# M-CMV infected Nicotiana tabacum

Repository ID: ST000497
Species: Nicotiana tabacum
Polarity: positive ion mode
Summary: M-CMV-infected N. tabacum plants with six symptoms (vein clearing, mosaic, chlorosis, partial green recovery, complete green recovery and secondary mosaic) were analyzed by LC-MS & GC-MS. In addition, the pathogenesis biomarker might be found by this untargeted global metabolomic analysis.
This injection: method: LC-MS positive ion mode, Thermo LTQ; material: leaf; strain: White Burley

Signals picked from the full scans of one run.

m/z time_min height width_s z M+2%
433.9 0.57 2.6e4 4 - -
692.9 0.57 2.5e4 4 - -
389.7 0.57 2.5e4 4 - -
783.1 0.57 2.4e4 2 - -
546.9 0.57 2.3e4 5 - -
484.2 0.57 2.2e4 4 - -
486.1 0.57 2.1e4 4 - -
600.4 0.57 1.9e4 3 - -
634.1 0.57 1.9e4 6 - -
873.7 0.57 1.8e4 3 - -
834.5 0.57 1.8e4 2 - -
691.0 0.57 1.7e4 5 - -
653.7 0.57 1.6e4 6 - -
725.6 0.57 1.4e4 2 - -
348.5 0.58 5.9e4 3 - -
494.9 0.58 5.4e4 2 - -
588.9 0.58 5.2e4 5 - -
532.9 0.58 4.1e4 2 - -
461.0 0.58 3.9e4 3 - -
467.5 0.58 3.9e4 4 - -
517.1 0.58 3.6e4 6 - -
260.9 0.58 3.5e4 6 - -
698.2 0.58 3.3e4 3 - -
477.5 0.58 3.1e4 4 - -
545.2 0.58 3.1e4 4 - -
503.8 0.58 3.0e4 5 - -
254.0 0.58 2.9e4 6 - -
617.3 0.58 2.7e4 3 - -
539.8 0.58 2.5e4 4 - -
723.3 0.58 2.5e4 5 - -
732.7 0.58 2.3e4 9 - -
902.0 0.58 2.1e4 2 - -
414.7 0.58 2.1e4 7 - -
566.0 0.58 1.9e4 6 - -
714.3 0.58 1.8e4 3 - -
409.8 0.58 1.7e4 6 - -
654.6 0.58 1.6e4 4 - -
840.0 0.58 1.4e4 5 - -
549.3 0.58 1.4e4 3 - -
264.8 0.59 5.1e4 5 - -
